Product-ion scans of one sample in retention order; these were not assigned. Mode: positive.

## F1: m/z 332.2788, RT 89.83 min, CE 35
151.1261 [27], 155.1548 [9], 173.0999 [7], 195.2229 [10], 197.2500 [9], 227.1923 [35], 237.1195 [14], 239.0903 [20], 265.2870 [14], 268.7678 [13], 279.2649 [46], 283.2307 [15], 290.9102 [10], 296.9265 [8], 301.0366 [37], 314.3619 [100], 315.2620 [26], 317.9039 [8]

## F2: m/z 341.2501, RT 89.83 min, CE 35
135.0150 [3], 173.0121 [5], 177.0628 [3], 247.1782 [7], 295.3683 [4], 305.1761 [3], 313.2459 [4], 323.2917 [100]

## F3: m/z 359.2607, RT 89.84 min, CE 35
136.9536 [2], 201.1730 [2], 247.1523 [2], 251.2197 [24], 265.2601 [8], 315.3911 [2], 341.2653 [100]

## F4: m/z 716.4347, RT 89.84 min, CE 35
311.1928 [10], 328.1063 [2], 353.1817 [5], 371.3183 [3], 373.3351 [5], 373.9875 [3], 446.3412 [4], 447.2657 [3], 479.2698 [6], 481.3297 [4], 506.8374 [4], 526.0122 [3], 595.1894 [18], 596.4662 [4], 638.4589 [6], 656.3390 [4], 699.2234 [94], 700.2454 [100]

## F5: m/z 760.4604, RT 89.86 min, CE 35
311.1180 [2], 353.1106 [2], 373.2743 [8], 417.0303 [3], 639.2449 [19], 699.3379 [5], 743.2031 [100]

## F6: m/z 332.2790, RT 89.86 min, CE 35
167.9865 [17], 178.9901 [14], 183.2154 [11], 185.1803 [12], 202.7802 [11], 213.2455 [12], 223.2062 [13], 227.1589 [52], 237.1227 [14], 238.8939 [18], 255.2485 [19], 279.1484 [100], 297.0250 [14], 301.0149 [14], 305.0918 [12], 313.9683 [24], 314.9541 [83], 323.1349 [33]

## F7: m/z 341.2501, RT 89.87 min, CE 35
143.1706 [2], 149.0362 [2], 187.0894 [4], 247.2533 [7], 299.3667 [2], 305.2879 [6], 313.3411 [3], 323.2249 [100]

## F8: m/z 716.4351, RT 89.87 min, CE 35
224.9237 [2], 360.2653 [3], 373.0673 [4], 374.1835 [6], 416.8013 [3], 417.8533 [3], 418.6528 [3], 505.1652 [3], 594.1849 [5], 595.3655 [9], 596.3908 [5], 656.3534 [5], 657.1437 [2], 681.4868 [3], 699.2943 [66], 700.3085 [100]

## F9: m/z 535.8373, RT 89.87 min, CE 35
215.0478 [11], 223.1521 [11], 281.3027 [10], 294.3075 [10], 342.1661 [14], 354.7395 [20], 385.3208 [59], 434.1764 [43], 445.2061 [28], 450.2528 [25], 457.4110 [37], 475.5797 [52], 490.2784 [11], 498.2195 [21], 499.3470 [10], 503.4006 [9], 517.4156 [100], 518.6953 [23]

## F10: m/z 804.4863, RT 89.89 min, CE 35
353.0046 [4], 373.2776 [13], 400.8911 [3], 417.0869 [5], 445.1487 [4], 471.6749 [4], 504.9610 [4], 549.0024 [2], 593.4119 [2], 594.9124 [4], 655.3944 [3], 665.1537 [2], 681.2716 [2], 683.2133 [33], 699.3154 [6], 785.2140 [2], 787.3265 [100]

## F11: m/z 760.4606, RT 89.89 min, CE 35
357.3208 [3], 374.2792 [3], 638.5679 [3], 639.3429 [6], 640.3297 [10], 656.2083 [3], 700.2705 [5], 743.3626 [32], 744.3018 [100]

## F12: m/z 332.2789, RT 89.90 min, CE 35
127.1455 [17], 154.9413 [21], 155.9983 [13], 169.0343 [39], 179.0901 [12], 197.0228 [14], 211.2667 [10], 212.8685 [29], 222.2467 [27], 222.9940 [24], 239.1170 [25], 241.9794 [14], 261.0880 [14], 263.1496 [11], 291.1260 [30], 301.0320 [35], 314.3491 [100], 315.2032 [78]

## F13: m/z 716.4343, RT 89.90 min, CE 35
225.1093 [3], 296.3217 [2], 329.3378 [2], 373.2078 [2], 374.0812 [3], 417.0200 [2], 418.0546 [3], 595.3020 [8], 596.3329 [12], 611.3644 [2], 612.3149 [2], 656.5379 [3], 682.5211 [2], 699.3181 [45], 700.2607 [100]

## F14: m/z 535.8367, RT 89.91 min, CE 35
159.1231 [26], 195.1517 [35], 203.8652 [18], 239.0536 [45], 304.3372 [24], 311.8671 [25], 335.3969 [22], 356.1748 [25], 364.3387 [34], 385.1296 [60], 476.7385 [32], 492.2801 [33], 499.5310 [24], 500.1406 [30], 504.9619 [71], 508.8360 [62], 517.0346 [17], 518.3829 [100]

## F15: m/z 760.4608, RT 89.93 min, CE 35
328.9761 [2], 373.1653 [8], 374.3441 [8], 416.9417 [2], 418.2964 [3], 549.9120 [3], 551.8854 [5], 594.3321 [3], 638.3953 [4], 639.4516 [4], 640.2631 [19], 656.1664 [3], 700.2296 [3], 725.7370 [3], 744.2415 [100]

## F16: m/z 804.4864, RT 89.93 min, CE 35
225.1531 [3], 308.8831 [7], 315.3070 [2], 353.1406 [5], 373.3128 [10], 401.3537 [5], 415.2943 [3], 416.8975 [8], 419.4243 [3], 489.5779 [3], 504.9382 [3], 533.2512 [3], 681.1985 [6], 683.2391 [17], 743.4893 [7], 787.3289 [100]

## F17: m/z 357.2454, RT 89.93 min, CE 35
159.0850 [6], 161.1733 [4], 229.0293 [3], 233.2116 [3], 247.2856 [3], 251.2281 [38], 253.2231 [2], 254.1091 [5], 265.2738 [14], 270.1447 [3], 291.2802 [2], 301.6844 [2], 315.2079 [2], 318.3374 [2], 323.3807 [2], 341.2925 [100]

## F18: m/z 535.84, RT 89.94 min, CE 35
257.2596 [22], 262.2517 [24], 307.3753 [26], 352.1524 [26], 361.2955 [17], 385.2703 [100], 390.0762 [24], 403.2377 [17], 405.3860 [16], 444.9716 [15], 461.1644 [21], 471.4675 [22], 487.2248 [15], 491.7249 [24], 499.2579 [19], 505.2916 [17], 517.4349 [58], 519.1471 [23]

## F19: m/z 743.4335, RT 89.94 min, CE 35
309.1862 [20], 313.2787 [9], 329.3184 [9], 373.2494 [44], 375.1537 [14], 411.2032 [15], 447.0682 [17], 463.1773 [18], 478.8896 [11], 550.6176 [11], 578.6483 [10], 595.2467 [24], 611.3065 [13], 622.9630 [7], 639.3538 [100], 674.2953 [13], 699.4636 [32], 725.4505 [30]

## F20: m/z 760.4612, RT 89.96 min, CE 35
250.9017 [2], 309.0209 [3], 373.3649 [4], 374.3766 [6], 401.3047 [3], 418.2579 [4], 594.4178 [2], 639.3165 [5], 640.1819 [18], 743.5349 [9], 744.3781 [100]

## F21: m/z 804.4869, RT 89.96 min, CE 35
359.0499 [3], 373.2835 [11], 401.2234 [2], 417.1149 [6], 461.0541 [2], 507.2531 [3], 595.2235 [3], 683.3370 [11], 699.3859 [2], 743.2648 [4], 786.6855 [6], 787.3752 [100]

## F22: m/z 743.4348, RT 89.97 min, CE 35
251.2816 [35], 274.1242 [19], 359.3137 [17], 373.2906 [59], 401.4119 [33], 417.0153 [40], 491.1855 [23], 557.4630 [27], 562.9212 [21], 567.3021 [20], 593.0801 [28], 595.2571 [29], 638.9059 [95], 639.5385 [41], 655.1744 [62], 698.8555 [100], 701.9614 [21], 725.6502 [39]

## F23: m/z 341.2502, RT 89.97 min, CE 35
244.2665 [2], 249.2080 [3], 294.0469 [3], 307.1523 [5], 325.3327 [100]

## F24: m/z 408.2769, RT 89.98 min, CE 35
125.1248 [14], 173.1056 [11], 191.1640 [11], 246.1708 [7], 261.1316 [8], 275.1663 [9], 318.7547 [29], 341.1919 [13], 342.9534 [27], 354.7337 [14], 355.3667 [21], 359.2365 [20], 362.8426 [13], 364.9539 [17], 367.2022 [10], 373.2901 [22], 390.1822 [100], 393.1981 [7]

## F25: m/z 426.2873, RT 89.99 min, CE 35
117.0566 [6], 207.0229 [5], 213.0217 [8], 300.3716 [12], 328.3573 [11], 339.3690 [5], 357.4335 [18], 359.1084 [12], 372.9381 [10], 376.0179 [14], 382.3900 [14], 385.0850 [27], 391.1685 [8], 396.2270 [10], 407.7426 [29], 408.4406 [100], 409.4980 [29]

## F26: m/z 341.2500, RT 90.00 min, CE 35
249.0786 [3], 301.0580 [3], 307.3427 [4], 325.1921 [100]

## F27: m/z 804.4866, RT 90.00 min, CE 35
267.2941 [7], 312.9673 [7], 356.9518 [4], 358.4435 [3], 373.2438 [11], 374.3669 [4], 504.6973 [6], 550.0023 [6], 639.3022 [6], 640.3117 [4], 655.0410 [3], 683.3900 [6], 684.3228 [5], 744.4359 [5], 759.1086 [9], 787.1999 [34], 788.4117 [100], 797.0179 [9]

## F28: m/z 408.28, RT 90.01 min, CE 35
185.2185 [25], 219.0027 [8], 236.9717 [22], 244.1098 [6], 245.0754 [8], 287.0599 [7], 292.2250 [10], 313.0772 [13], 318.8471 [27], 323.2909 [36], 343.1319 [11], 355.2136 [11], 358.8092 [12], 376.1059 [12], 376.9462 [15], 380.2046 [21], 390.2448 [100], 395.9606 [84]

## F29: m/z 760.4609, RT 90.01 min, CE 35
265.3294 [3], 328.2366 [3], 402.3856 [5], 428.7590 [3], 505.2068 [6], 516.2369 [3], 525.2161 [4], 564.1072 [4], 596.0138 [4], 613.7744 [4], 617.0558 [3], 641.1226 [14], 656.7629 [6], 682.4152 [4], 700.9589 [6], 721.2733 [8], 744.2465 [33], 745.3068 [100]

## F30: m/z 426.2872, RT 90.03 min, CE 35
135.0276 [5], 199.0451 [5], 221.1402 [5], 237.0481 [11], 265.1258 [4], 273.3341 [7], 285.0550 [6], 315.3130 [6], 336.0043 [5], 344.1429 [5], 360.3681 [14], 381.3839 [16], 391.4256 [15], 407.0960 [4], 408.3065 [100], 409.3583 [22], 412.3283 [11], 417.3995 [61]

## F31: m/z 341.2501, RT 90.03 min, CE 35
123.0370 [3], 137.0209 [2], 248.9941 [4], 301.1416 [3], 307.2162 [7], 324.0649 [5], 325.2410 [100]

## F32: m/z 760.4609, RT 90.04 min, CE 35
310.2213 [2], 357.2518 [2], 373.1951 [3], 374.1898 [7], 375.0604 [2], 640.3824 [6], 641.2420 [12], 657.2571 [2], 726.0959 [2], 726.7175 [2], 743.9974 [6], 745.3810 [100]

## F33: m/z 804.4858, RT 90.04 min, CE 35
309.1876 [2], 397.2585 [5], 415.0517 [5], 549.0654 [2], 577.9483 [3], 593.1623 [4], 629.2521 [2], 655.2624 [5], 683.3470 [6], 684.3315 [5], 744.2331 [2], 787.3762 [53], 788.3819 [100], 790.1283 [3]

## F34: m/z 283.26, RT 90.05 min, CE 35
95.0020 [6], 97.0300 [3], 100.8714 [5], 111.0611 [4], 115.0894 [5], 120.9517 [5], 135.0899 [12], 137.1223 [3], 149.1171 [4], 155.0834 [4], 165.0699 [4], 176.7935 [4], 183.1067 [5], 225.1001 [16], 238.9394 [8], 247.2935 [43], 265.1546 [100], 266.2460 [10]

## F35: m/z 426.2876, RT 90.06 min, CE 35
157.0227 [3], 183.1295 [9], 186.1621 [28], 193.0081 [14], 205.0659 [5], 212.9380 [6], 214.1851 [8], 262.1065 [13], 309.1802 [5], 339.2007 [12], 373.4622 [10], 377.1664 [8], 378.1927 [8], 385.2401 [14], 397.3058 [3], 398.4472 [3], 406.3529 [4], 408.2082 [100]

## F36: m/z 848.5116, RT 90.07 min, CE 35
265.0844 [4], 269.2661 [3], 313.2698 [2], 326.9932 [2], 353.0630 [6], 358.3339 [5], 373.3901 [17], 415.3955 [3], 486.9107 [3], 612.0526 [3], 634.2628 [5], 677.1627 [3], 688.8008 [2], 727.3533 [7], 743.1624 [12], 787.0342 [3], 830.6580 [12], 831.3704 [100]

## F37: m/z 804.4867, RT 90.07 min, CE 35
250.1579 [6], 328.9405 [2], 353.2081 [3], 373.2097 [3], 374.1733 [8], 405.3382 [3], 417.1128 [4], 418.1325 [3], 551.7988 [5], 681.5432 [3], 682.7429 [6], 683.8705 [21], 684.5291 [2], 700.2365 [5], 726.5439 [3], 735.8381 [3], 787.5717 [31], 788.3640 [100]

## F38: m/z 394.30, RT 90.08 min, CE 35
162.9672 [36], 180.7812 [19], 193.0475 [17], 227.8951 [21], 260.9731 [13], 297.9382 [21], 322.1896 [25], 341.2873 [16], 345.1789 [66], 346.4252 [12], 348.2024 [21], 349.8992 [30], 353.2503 [20], 360.4050 [27], 363.3318 [16], 364.0072 [15], 376.0085 [100], 377.0376 [43]

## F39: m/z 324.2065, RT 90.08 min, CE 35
212.0496 [2], 268.1361 [100]

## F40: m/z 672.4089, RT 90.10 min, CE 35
225.1506 [4], 373.4067 [3], 417.1928 [8], 463.0250 [5], 549.2795 [3], 551.3484 [7], 558.4047 [3], 586.6678 [4], 655.2693 [100]

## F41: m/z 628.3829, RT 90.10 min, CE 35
225.2726 [5], 310.3621 [3], 328.8442 [5], 367.0079 [2], 373.2398 [5], 442.1967 [4], 463.3376 [7], 498.5406 [3], 507.2310 [11], 564.9983 [5], 598.1426 [3], 611.2310 [100]

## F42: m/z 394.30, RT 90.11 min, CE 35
183.1078 [82], 251.8050 [45], 254.8845 [37], 258.7488 [32], 274.1599 [35], 295.2398 [29], 304.1888 [42], 333.9188 [78], 341.2487 [48], 344.7923 [68], 352.1955 [31], 353.3484 [100], 358.2978 [32], 359.3475 [37], 363.9065 [33], 375.6598 [31], 376.3489 [87], 380.6964 [47]

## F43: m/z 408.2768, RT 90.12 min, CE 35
120.9567 [17], 146.1402 [28], 209.0959 [31], 214.0009 [26], 218.8296 [14], 245.2668 [21], 271.2275 [17], 284.2429 [14], 318.8595 [92], 339.9144 [15], 341.3611 [40], 352.1303 [20], 355.3625 [55], 372.7653 [30], 379.3456 [16], 390.0344 [100], 390.8350 [60], 392.7160 [14]

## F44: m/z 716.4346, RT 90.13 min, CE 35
353.0488 [2], 373.2560 [5], 417.2175 [3], 593.1410 [3], 595.3286 [21], 611.2153 [3], 655.2200 [4], 699.2712 [100]

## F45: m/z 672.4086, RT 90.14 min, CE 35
225.0824 [4], 373.2639 [5], 463.0916 [4], 549.1320 [3], 551.2116 [10], 655.3111 [100]

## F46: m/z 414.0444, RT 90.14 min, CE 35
199.0669 [5], 213.1935 [5], 229.2750 [7], 254.9532 [4], 294.0345 [12], 299.1014 [4], 303.2251 [12], 311.3307 [4], 315.3490 [4], 318.9494 [7], 324.0568 [100], 325.2228 [6], 365.6534 [8], 368.3935 [6], 377.8165 [5], 385.9511 [4], 395.2904 [41], 396.1701 [24]

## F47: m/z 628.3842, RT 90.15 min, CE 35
225.0107 [4], 416.8702 [3], 507.3122 [15], 610.6025 [4], 611.2852 [100]

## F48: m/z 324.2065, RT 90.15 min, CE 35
212.1006 [5], 268.2355 [100]

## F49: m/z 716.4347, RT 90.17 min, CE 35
251.2486 [2], 373.3073 [3], 401.3467 [3], 417.0775 [4], 507.3327 [3], 595.2007 [16], 655.2145 [2], 699.2513 [100]

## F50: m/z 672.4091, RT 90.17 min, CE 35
373.1758 [2], 417.0505 [4], 551.3322 [13], 611.3201 [2], 655.2431 [100]

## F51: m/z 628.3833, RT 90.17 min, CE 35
373.3665 [3], 507.2452 [11], 611.2147 [100]

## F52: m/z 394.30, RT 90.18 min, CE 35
150.0860 [10], 187.0838 [9], 193.1409 [35], 194.8755 [21], 202.9181 [23], 211.0913 [14], 234.0251 [37], 248.7796 [29], 307.1091 [12], 318.3955 [22], 330.8771 [22], 344.8351 [12], 348.2786 [10], 352.1557 [24], 353.0879 [12], 375.4246 [48], 376.1425 [100], 377.2220 [37]

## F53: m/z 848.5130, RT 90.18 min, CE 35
385.3195 [6], 417.1486 [3], 463.0273 [6], 489.1168 [8], 567.1989 [4], 611.6084 [10], 637.2540 [12], 680.9815 [5], 683.3583 [4], 726.4534 [4], 742.7625 [7], 743.5319 [11], 760.0723 [7], 785.5118 [4], 787.4863 [4], 802.1335 [4], 830.1234 [9], 831.4424 [100]

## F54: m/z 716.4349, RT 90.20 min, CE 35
373.1799 [5], 595.3359 [19], 655.2155 [2], 681.1475 [3], 699.3288 [100]

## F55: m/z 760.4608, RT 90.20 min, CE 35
313.0510 [3], 373.2459 [3], 551.2881 [2], 593.3704 [3], 639.4047 [12], 699.4920 [3], 743.3749 [100]

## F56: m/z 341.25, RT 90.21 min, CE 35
143.0759 [3], 159.0655 [3], 169.1469 [3], 183.1172 [2], 187.0078 [4], 200.8154 [3], 295.2632 [3], 305.3810 [4], 323.2538 [100]

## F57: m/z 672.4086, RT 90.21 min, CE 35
265.3059 [4], 374.1029 [5], 418.2188 [2], 464.2047 [3], 550.7130 [7], 551.4703 [6], 552.2970 [6], 637.4798 [3], 656.2756 [100]

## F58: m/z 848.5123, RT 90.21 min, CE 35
249.1301 [4], 279.3148 [10], 353.2139 [11], 355.2584 [7], 396.0259 [8], 419.0615 [6], 513.0924 [5], 549.1284 [20], 605.3649 [5], 611.2504 [9], 727.0477 [43], 758.5271 [41], 787.1061 [9], 794.5909 [11], 831.1998 [100], 831.8040 [19]

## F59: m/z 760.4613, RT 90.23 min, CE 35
373.2798 [7], 401.1647 [7], 445.3860 [4], 567.4797 [3], 593.3032 [4], 595.3327 [2], 611.3213 [5], 637.3897 [3], 639.3005 [18], 699.2165 [7], 725.2740 [4], 743.3067 [100]

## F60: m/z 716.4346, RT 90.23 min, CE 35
314.1811 [3], 339.2162 [2], 373.3708 [4], 374.2966 [5], 416.9580 [3], 523.2823 [2], 593.1038 [3], 595.1661 [13], 596.2670 [12], 611.2153 [3], 656.2726 [3], 699.2609 [81], 700.3535 [100]

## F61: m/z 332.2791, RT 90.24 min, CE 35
147.0999 [7], 183.0038 [21], 184.9548 [10], 187.1215 [9], 207.0284 [11], 219.1248 [8], 221.1023 [13], 227.2499 [27], 233.2651 [10], 239.0689 [51], 243.1150 [18], 249.7957 [9], 261.3291 [7], 279.0781 [75], 279.7902 [16], 283.0114 [18], 314.1021 [100], 315.1652 [31]

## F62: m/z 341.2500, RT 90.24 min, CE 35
142.9851 [3], 173.1017 [3], 187.1681 [2], 247.2699 [4], 299.3355 [3], 305.1797 [4], 323.2609 [100]

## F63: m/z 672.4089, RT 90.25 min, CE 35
222.0359 [3], 373.1549 [2], 374.0175 [2], 417.9981 [3], 448.0434 [5], 465.2316 [4], 568.0754 [4], 585.4594 [3], 615.4321 [5], 655.3701 [7], 656.3068 [100]

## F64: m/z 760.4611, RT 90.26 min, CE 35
251.1326 [3], 352.8120 [2], 373.2888 [8], 416.8778 [4], 549.1851 [3], 639.3196 [19], 699.3095 [7], 743.2564 [100]

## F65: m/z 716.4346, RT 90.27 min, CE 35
191.0251 [2], 373.2298 [4], 417.9501 [6], 489.8989 [3], 595.2127 [7], 596.3096 [14], 612.1769 [2], 629.2232 [3], 655.8987 [8], 681.2769 [3], 699.2549 [100], 700.3377 [92]

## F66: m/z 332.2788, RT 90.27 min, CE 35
99.0832 [20], 169.1188 [21], 171.0044 [21], 197.0107 [12], 221.0351 [18], 223.9139 [14], 226.8674 [25], 238.8427 [16], 253.1593 [19], 261.1308 [16], 279.3490 [100], 286.0066 [24], 290.2527 [20], 296.2224 [13], 296.8691 [13], 300.9637 [57], 314.1774 [81], 314.9922 [38]

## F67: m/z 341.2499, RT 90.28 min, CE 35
142.9205 [3], 173.0139 [2], 187.1918 [4], 247.2347 [4], 295.2029 [2], 305.2779 [3], 323.2808 [100]

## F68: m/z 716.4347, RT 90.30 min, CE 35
225.2743 [7], 249.1443 [4], 268.6989 [4], 309.2459 [3], 324.9760 [3], 353.1268 [4], 357.1865 [3], 373.0473 [3], 374.2138 [3], 464.4830 [4], 507.3755 [3], 595.3698 [11], 596.3397 [9], 611.1755 [3], 655.9532 [3], 682.3031 [5], 699.2517 [82], 700.2930 [100]

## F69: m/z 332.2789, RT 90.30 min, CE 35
111.0474 [3], 135.0571 [5], 135.9191 [6], 149.1695 [3], 182.8907 [9], 195.1711 [4], 197.2025 [5], 221.1409 [3], 228.0369 [7], 235.2573 [3], 239.0635 [15], 241.2343 [8], 255.2007 [3], 272.2929 [11], 279.2673 [100], 314.0806 [37], 314.9876 [21], 323.8666 [4]

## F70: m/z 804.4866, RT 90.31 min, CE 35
225.0044 [3], 311.0695 [2], 313.1680 [2], 351.1414 [4], 359.0727 [2], 373.3565 [8], 399.3453 [4], 417.2549 [5], 443.4023 [3], 463.1791 [5], 561.3099 [3], 639.3028 [3], 683.2332 [13], 700.1901 [2], 750.8861 [4], 768.1794 [4], 780.9459 [4], 787.2427 [100]

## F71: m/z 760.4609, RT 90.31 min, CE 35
236.1661 [6], 249.2423 [2], 352.9268 [3], 373.3621 [7], 374.4132 [4], 384.1080 [2], 461.9753 [3], 463.4131 [2], 483.2364 [2], 615.0547 [3], 637.9575 [6], 639.5690 [12], 640.4274 [11], 656.3002 [8], 686.9371 [3], 726.2735 [4], 743.1497 [18], 744.3338 [100]

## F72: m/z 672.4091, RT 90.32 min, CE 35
551.3350 [7], 552.3160 [12], 568.2521 [3], 612.1718 [3], 655.2494 [31], 656.3253 [100]

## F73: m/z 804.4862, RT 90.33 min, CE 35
373.2290 [7], 463.3778 [3], 533.2291 [3], 559.5765 [2], 579.2372 [4], 611.3153 [2], 637.2952 [4], 683.3687 [15], 699.4437 [7], 733.1674 [3], 742.8240 [3], 765.8810 [2], 786.7125 [6], 787.4578 [100]

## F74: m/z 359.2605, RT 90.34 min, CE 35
120.9478 [2], 134.9630 [3], 187.0408 [4], 233.0243 [2], 247.2202 [5], 251.2405 [36], 315.2241 [2], 341.2521 [100]

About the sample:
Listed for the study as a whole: food metagenome, blank sample
Instrument: LTQ-FT (Thermo Fisher Scientific)
Sample: food: Honey; organism: food metagenome
Dataset: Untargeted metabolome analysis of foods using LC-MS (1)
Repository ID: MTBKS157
